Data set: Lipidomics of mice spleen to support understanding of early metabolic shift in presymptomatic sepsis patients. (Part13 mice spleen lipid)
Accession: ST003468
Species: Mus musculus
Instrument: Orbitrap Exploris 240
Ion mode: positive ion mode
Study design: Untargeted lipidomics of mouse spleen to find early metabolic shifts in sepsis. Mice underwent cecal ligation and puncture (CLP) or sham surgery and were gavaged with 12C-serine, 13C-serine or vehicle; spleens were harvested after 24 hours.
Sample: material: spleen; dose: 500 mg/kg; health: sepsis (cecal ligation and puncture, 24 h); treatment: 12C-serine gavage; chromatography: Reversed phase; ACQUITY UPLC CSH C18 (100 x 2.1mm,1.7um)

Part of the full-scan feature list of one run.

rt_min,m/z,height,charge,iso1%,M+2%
14.31,299.062,4.6e5,-,-,-
14.31,681.603,3.1e5,-,-,-
14.31,777.234,2.5e5,1,49,-
14.31,1190.264,2.2e5,-,-,-
14.31,772.702,2.1e5,-,-,-
14.32,1039.266,2.5e5,1,103,-
14.34,1186.359,9.3e5,1,104,-
14.34,1010.324,5.3e5,1,91,96
14.34,786.640,4.0e5,1,56,-
14.34,950.286,3.7e5,1,81,53
14.35,744.593,2.0e6,1,57,16
14.35,749.548,1.1e6,1,68,-
14.35,800.656,4.8e5,1,56,-
14.35,772.623,4.6e5,1,62,-
14.35,1281.304,4.5e5,-,-,-
14.35,727.567,3.2e5,-,-,-
14.35,766.526,2.8e5,-,-,-
14.35,1283.296,2.6e5,-,-,-
14.35,896.707,2.3e5,1,63,-
14.36,774.357,6.1e5,-,-,-
14.36,1355.360,3.0e5,-,-,-
14.37,728.569,2.7e5,-,-,-
14.37,1368.268,2.5e5,-,-,-
14.38,772.274,8.8e5,1,77,61
14.38,870.695,8.1e5,1,58,15
14.38,693.689,6.6e5,1,61,-
14.38,749.749,4.3e5,1,49,-
14.38,735.734,3.8e5,-,-,-
14.38,692.666,2.6e5,-,-,-
14.38,738.597,2.6e5,-,-,-
14.39,1318.232,1.8e6,1,89,45
14.39,706.682,4.6e5,-,-,-
14.39,1297.264,3.6e5,1,46,-
14.39,732.582,2.4e5,-,-,-
14.39,802.631,2.3e5,-,-,-
14.39,1281.369,2.2e5,1,100,-
14.40,892.244,1.7e6,1,88,73
14.40,1292.216,4.8e5,1,86,-
14.40,1480.241,4.3e5,-,-,-
14.40,1232.274,3.4e5,1,102,95
14.40,1178.210,3.3e5,1,76,50
14.40,1176.210,3.1e5,-,-,-
14.41,695.703,1.9e6,1,42,11
14.41,604.603,1.6e6,1,51,12
14.41,794.687,5.1e5,1,56,-
14.41,850.655,4.8e5,1,51,71
14.41,660.569,4.8e5,1,42,-
14.41,656.583,4.4e5,1,55,-
14.41,681.690,3.1e5,1,45,-
14.41,902.664,2.3e5,-,-,-
14.42,1476.240,3.6e5,-,-,-
14.43,1206.293,2.3e6,1,120,-
14.43,1333.222,2.5e5,-,-,-
14.43,459.362,2.4e5,-,-,-
14.43,705.723,2.4e5,-,-,-
14.43,1355.255,2.3e5,-,-,-
14.44,906.260,1.5e6,1,84,75
14.44,1262.356,1.0e6,1,116,-
14.44,817.715,5.5e5,1,42,-
14.44,681.484,3.1e5,-,-,-
14.44,702.215,2.8e5,-,-,-
14.44,572.437,2.7e5,-,-,-
14.44,556.442,2.6e5,-,-,-
14.44,432.280,2.5e5,-,-,-
14.44,452.395,2.5e5,-,-,-
14.44,463.131,2.4e5,-,-,-
14.46,1369.166,1.8e6,1,95,85
14.46,1369.209,1.4e6,-,-,-
14.46,1409.410,1.3e6,-,-,-
14.46,1389.308,1.2e6,1,133,-
14.46,1371.602,1.2e6,-,-,-
14.46,1368.166,1.2e6,-,-,-
14.46,1368.604,1.1e6,1,135,-
14.46,1371.208,9.6e5,-,-,-
14.46,1395.398,7.2e5,-,-,-
14.46,1334.343,6.6e5,1,131,77
14.46,1127.393,6.0e5,1,71,56
14.46,1369.103,5.9e5,2,251,-
14.46,1373.160,5.9e5,-,-,-
14.46,1477.243,5.7e5,1,123,-
14.46,299.062,5.6e5,-,-,-
14.46,355.070,5.5e5,-,-,-
14.46,1354.360,5.4e5,1,117,-
14.46,1369.667,5.2e5,-,-,-
14.46,359.028,5.1e5,-,-,-
14.46,1440.458,4.9e5,-,-,-
14.46,1373.600,4.8e5,-,-,-
14.46,1371.664,4.4e5,2,216,-
14.46,1113.341,3.9e5,-,-,-
14.46,1126.391,3.5e5,-,-,-
14.46,268.978,3.4e5,-,-,-
14.46,1383.396,3.2e5,1,87,-
14.46,1439.461,3.1e5,-,-,-
14.46,1307.402,3.1e5,1,74,-
14.46,950.286,2.9e5,-,-,-
14.46,1353.362,2.9e5,-,-,-
14.46,342.353,2.6e5,2,64,-
14.46,342.103,2.6e5,-,-,-
14.46,342.602,2.5e5,-,-,-
14.46,424.363,2.4e5,-,-,-
14.46,985.233,2.4e5,-,-,-
14.46,220.935,2.4e5,-,-,-
14.46,892.542,2.4e5,-,-,-
14.46,739.551,2.3e5,-,-,-
14.46,1382.394,2.3e5,-,-,-
14.46,643.485,2.2e5,-,-,-
14.46,520.333,2.1e5,-,-,-
14.46,600.468,2.1e5,-,-,-
14.47,1384.289,2.6e6,1,85,50
14.47,1333.348,4.2e5,-,-,-
14.47,438.379,4.1e5,-,-,-
14.47,639.659,3.0e5,-,-,-
14.47,278.893,2.8e5,-,-,-
14.47,818.264,2.7e5,-,-,-
14.47,440.358,2.5e5,-,-,-
14.47,720.538,2.4e5,-,-,-
14.47,897.665,2.3e5,2,80,-
14.48,331.248,2.3e5,-,-,-
14.50,829.716,3.7e5,-,-,-
14.50,1100.214,3.3e5,1,91,91
14.50,830.699,3.0e5,-,-,-
14.51,569.434,2.6e5,-,-,-
14.53,1040.245,4.7e5,1,103,89
14.53,1234.362,3.0e5,1,112,100
14.53,1294.284,2.3e5,-,-,-
14.54,1322.323,1.7e6,1,126,-
14.54,1296.284,2.6e5,1,72,-
14.55,592.676,1.3e6,1,43,-
14.55,1327.322,6.2e5,-,-,-
14.56,962.322,5.0e5,1,91,86
14.58,650.645,2.1e6,1,55,10
14.58,672.627,1.0e6,1,47,-
14.58,1358.313,8.5e5,-,-,-
14.58,723.734,4.3e5,1,49,-
14.59,1356.316,6.0e5,-,-,-
14.59,624.629,4.2e5,1,51,-
14.59,1360.310,3.9e5,1,64,34
14.59,844.277,3.2e5,1,71,85
14.59,1295.286,2.7e5,-,-,-
14.59,1368.275,2.4e5,1,74,-
14.60,890.319,2.1e6,1,86,65
14.60,1217.403,1.6e6,1,85,64
14.60,1230.405,1.4e6,1,114,86
14.60,1216.400,1.1e6,-,-,-
14.60,1229.400,9.1e5,-,-,-
14.60,203.086,3.2e5,-,-,-
14.60,1431.378,3.2e5,-,-,-
14.60,299.062,3.1e5,-,-,-
14.60,359.029,2.9e5,-,-,-
14.60,840.710,2.8e5,-,-,-
14.61,1215.383,3.8e5,-,-,-
14.61,1112.288,3.1e5,-,-,-
14.62,1262.361,1.3e6,1,102,100
14.62,1261.378,5.9e5,-,-,-
14.62,1131.333,4.9e5,1,91,62
14.62,1260.376,4.3e5,-,-,-
14.62,832.279,3.9e5,1,82,67
14.62,1130.332,3.7e5,-,-,-
14.62,705.579,2.9e5,-,-,-
14.62,1355.338,2.7e5,-,-,-
14.63,1204.314,1.5e6,1,109,-
14.63,1248.337,2.8e5,1,79,76
14.63,662.645,2.4e5,-,-,-
14.63,700.627,2.3e5,-,-,-
14.64,681.580,3.1e5,-,-,-
14.65,1084.345,2.6e5,1,107,-
14.65,676.625,2.4e5,-,-,-
14.67,636.630,1.7e6,1,46,-
14.67,658.611,1.2e6,1,47,12
14.67,1057.277,1.0e6,1,82,57
14.67,1056.277,9.0e5,-,-,-
14.67,618.619,6.4e5,1,45,-
14.67,709.718,5.8e5,1,46,-
14.67,1428.376,3.1e5,1,129,-
14.67,848.516,2.8e5,-,-,-
14.69,1470.430,2.5e6,1,126,-
14.69,1484.437,2.2e6,1,127,-
14.69,1443.166,1.1e6,1,95,84
14.69,1443.640,9.0e5,1,99,80
14.69,1442.166,7.3e5,-,-,-
14.69,1483.426,6.9e5,-,-,-
14.69,1443.593,6.8e5,-,-,-
14.69,1463.327,6.3e5,1,127,-
14.69,1442.639,5.7e5,-,-,-
14.69,1408.368,4.5e5,1,62,59
14.69,1469.426,4.0e5,-,-,-
14.69,482.405,4.0e5,-,-,-
14.69,1412.372,3.7e5,-,-,-
14.69,1407.365,3.2e5,-,-,-
14.69,1457.416,2.5e5,1,76,-
14.69,760.463,2.5e5,-,-,-
14.69,543.340,2.5e5,2,55,-
14.69,203.081,2.3e5,-,-,-
14.69,355.070,2.2e5,-,-,-
14.69,1427.382,2.1e5,-,-,-
14.69,790.586,2.1e5,-,-,-
14.70,1416.278,8.0e5,1,137,-
14.70,846.695,6.5e5,1,59,27
14.72,896.713,3.9e5,1,54,-
14.73,872.710,3.8e5,1,72,-
14.74,1357.316,7.0e5,-,-,-
14.74,1359.311,6.3e5,-,-,-
14.75,966.263,9.1e5,1,91,85
14.75,1201.410,4.1e5,1,102,67
14.75,1413.373,3.5e5,1,124,98
14.75,996.310,3.4e5,1,94,90
14.75,1200.410,3.2e5,-,-,-
14.77,684.650,1.9e6,1,42,13
14.77,670.635,1.4e6,1,45,-
14.77,715.546,6.6e5,1,42,-
14.77,846.293,4.7e5,1,76,70
14.77,705.518,3.5e5,1,42,-
14.78,607.566,1.8e6,1,46,10
14.78,341.305,1.3e6,1,21,-
14.78,698.666,6.3e5,1,54,-
14.78,625.577,6.2e5,1,38,-
14.78,1288.103,5.6e5,1,74,41
14.78,1472.336,4.7e5,1,142,-
14.78,709.527,3.6e5,1,43,-
14.78,732.540,2.7e5,-,-,-
14.78,777.516,2.3e5,-,-,-
14.78,1267.175,2.1e5,-,-,-
14.80,1464.230,5.2e5,-,-,-
14.80,1476.339,3.1e5,1,69,36
14.84,1303.420,5.2e5,-,-,-
14.84,688.640,4.5e5,1,50,-
14.84,1212.293,2.7e5,-,-,-
14.84,908.790,2.3e5,1,61,-
14.84,901.669,2.2e5,-,-,-
14.85,1304.423,1.1e6,1,106,88
14.85,1368.184,9.3e5,1,129,-
14.85,1290.419,8.9e5,1,106,108
14.85,1424.247,5.4e5,1,124,-
14.85,634.650,5.2e5,1,39,-
14.85,707.739,3.9e5,1,49,-
14.85,1160.183,3.8e5,1,83,78
14.85,1250.236,3.7e5,1,96,84
14.85,802.389,3.3e5,-,-,-
14.85,1264.585,3.2e5,-,-,-
14.85,1159.183,3.2e5,-,-,-
14.85,1328.320,3.1e5,1,31,-
14.85,1249.235,2.9e5,-,-,-
14.85,1284.325,2.9e5,1,112,-
14.85,1308.306,2.4e5,-,-,-
14.86,1459.233,2.2e6,1,114,101
14.86,1458.232,1.5e6,-,-,-
14.86,1264.544,2.9e5,-,-,-
14.86,798.640,2.4e5,1,52,-
14.86,830.664,2.1e5,-,-,-
14.87,1465.229,3.2e5,1,41,-
14.88,684.615,4.9e5,1,38,-
14.88,1334.394,2.8e5,1,126,-
14.88,1204.348,2.2e5,1,119,-
14.89,1278.332,7.4e5,1,124,-
14.89,1036.341,4.4e5,1,91,82
14.90,1272.260,2.7e5,-,-,-
14.92,723.734,1.7e6,1,46,13
14.92,632.634,1.4e6,1,44,-
14.92,688.601,3.9e5,1,48,-
14.92,709.720,2.7e5,1,50,-
14.93,964.338,1.1e6,1,92,84
14.95,744.654,2.2e6,1,50,17
14.95,738.550,1.3e6,1,34,18
14.95,732.617,1.2e6,1,52,16
14.95,1364.279,1.0e6,1,128,-
14.95,800.716,6.8e5,1,55,-
14.95,786.701,5.6e5,1,49,-
14.95,753.545,3.6e5,1,58,-
14.96,788.678,6.1e5,1,53,17
14.96,757.648,2.9e5,-,-,-
14.97,1146.327,6.8e5,1,98,99
14.97,1340.298,2.6e5,-,-,-
14.97,793.614,2.5e5,-,-,-
14.98,833.584,1.5e6,1,51,30
14.98,1402.264,8.2e5,-,-,-
14.98,1456.329,4.8e5,-,-,-
14.98,816.603,4.6e5,-,-,-
14.98,794.620,4.2e5,-,-,-
14.98,1404.262,2.7e5,1,60,-
14.98,1458.330,2.6e5,-,-,-
14.99,1398.266,8.9e5,1,130,-
14.99,1454.329,3.1e5,-,-,-
14.99,1274.429,2.2e5,1,122,-
15.00,1447.401,2.4e5,-,-,-
15.03,1457.329,3.9e5,-,-,-
15.04,1403.263,4.7e5,-,-,-
15.04,1455.330,4.1e5,-,-,-
15.05,1401.265,1.1e6,-,-,-
15.05,1040.282,4.9e5,-,-,-
15.06,1041.281,6.1e5,1,81,59
15.07,1378.445,5.2e5,1,122,-
15.07,652.661,4.6e5,1,45,-
15.07,1377.440,2.2e5,-,-,-
15.08,1364.437,5.3e5,1,103,-
15.08,1296.349,3.5e5,1,76,109
15.08,804.736,2.4e5,2,126,-
15.08,203.081,2.2e5,-,-,-
15.09,838.671,6.9e5,-,-,-
15.09,839.670,6.1e5,-,-,-
15.09,920.312,3.3e5,1,93,89
15.09,826.670,2.9e5,1,84,-
15.11,1340.302,4.7e5,1,93,48
15.11,853.681,3.3e5,-,-,-
15.12,1250.249,1.0e6,1,69,41
15.12,1248.249,7.8e5,-,-,-
15.12,1464.992,2.2e5,1,86,-
15.13,1352.343,4.1e5,1,117,-
15.13,1414.975,2.2e5,1,83,38
15.14,875.653,2.6e5,1,63,-
15.14,926.759,2.6e5,1,88,-
15.15,1249.250,8.9e5,-,-,-
15.17,1054.297,2.1e6,1,99,102
15.17,1491.008,8.0e5,1,86,-
15.17,1445.945,3.5e5,1,94,45
15.17,1111.361,3.3e5,1,92,59
15.17,1110.360,2.9e5,-,-,-
15.19,1440.991,1.4e6,1,87,45
15.21,1038.357,6.5e5,1,104,102
15.21,757.649,4.3e5,-,-,-
15.22,1293.386,2.0e6,1,106,78
15.22,1292.385,1.5e6,-,-,-
15.22,1349.448,3.2e5,1,86,85
15.22,1348.448,2.2e5,-,-,-
15.23,1471.959,1.0e6,1,94,55
15.23,1449.979,6.2e5,1,84,37
15.23,675.591,4.6e5,1,40,-
15.23,670.635,3.7e5,1,49,-
15.23,936.823,3.0e5,1,44,-
15.24,1493.934,2.3e5,1,98,-
15.25,841.746,7.2e5,2,134,-
15.25,841.246,4.2e5,-,-,-
15.27,906.850,2.1e5,1,64,-
15.29,1466.492,2.1e6,1,140,-
15.29,1452.461,6.2e5,1,108,98
15.30,1493.022,7.0e5,1,80,42
15.30,1438.457,3.7e5,1,114,-
15.30,1451.457,3.6e5,-,-,-
15.31,1156.402,1.7e6,1,109,106
15.32,1115.300,3.0e5,1,105,78
15.32,1114.300,2.5e5,-,-,-
15.33,712.645,4.1e5,1,51,-
15.33,717.601,2.2e5,1,50,-
15.33,768.708,2.1e5,1,45,-
15.34,1427.371,3.0e5,1,120,95
15.38,750.640,2.5e5,1,58,-
15.38,994.330,2.1e5,1,92,98
15.40,926.760,2.3e5,1,74,-
15.41,870.697,2.7e5,1,72,-
15.42,1366.404,7.8e5,1,133,-
15.42,1443.006,6.3e5,1,80,41
15.42,764.593,2.8e5,2,101,-
15.43,1129.317,1.6e6,1,93,64
15.43,1128.316,1.4e6,-,-,-
15.43,878.256,1.4e6,2,163,-
15.43,1184.378,2.2e5,1,112,-
15.44,798.676,3.0e5,1,57,-
15.45,1473.975,6.4e5,1,94,45
15.45,1112.376,3.7e5,1,102,-
15.45,1451.995,2.6e5,1,103,61
15.47,756.702,6.2e5,1,64,20
15.47,1114.374,4.4e5,1,60,31
15.48,623.002,4.4e5,2,95,-
15.49,1495.037,7.3e5,1,79,41
15.50,1064.793,2.6e5,2,139,-
15.53,1230.421,1.1e6,1,116,-
15.58,481.413,3.8e5,2,66,-
15.59,915.265,2.2e6,2,172,-
15.59,961.818,5.1e5,1,65,23
15.61,1440.422,4.5e5,1,126,-
15.66,1202.334,1.0e6,1,113,-
15.67,1471.037,1.2e6,1,85,45
15.67,1445.022,2.8e5,1,78,36
15.67,1475.991,2.5e5,1,112,52
15.68,1186.394,2.4e5,1,99,-
15.69,922.766,2.2e6,1,65,23
15.69,901.647,1.5e6,1,67,31
15.69,863.691,5.3e5,1,77,32
15.69,921.744,3.7e5,-,-,-
15.70,908.749,2.3e6,1,60,20
15.70,1497.053,2.9e5,1,86,38
15.72,740.676,3.8e5,1,55,-
15.72,778.610,2.4e5,2,116,-
15.73,952.275,2.6e6,2,180,-
15.73,1304.439,7.2e5,1,117,-
15.77,1139.311,2.9e5,2,110,-
15.81,637.017,4.0e5,2,71,-
15.86,1277.354,8.9e5,1,102,80
15.86,1276.353,6.8e5,-,-,-
15.86,1333.416,2.4e5,1,87,72
15.87,989.284,2.2e6,-,-,-
15.90,896.770,4.6e5,1,65,-
15.90,901.725,2.4e5,1,53,-
15.91,728.659,1.6e6,1,49,13
15.92,742.675,2.1e6,1,57,15
15.92,721.553,1.4e6,1,50,16
15.92,683.601,9.2e5,1,58,16
15.92,1378.459,5.1e5,1,121,-
15.92,741.651,2.6e5,-,-,-
15.95,989.848,5.9e5,1,53,23
15.95,495.428,3.8e5,2,75,-
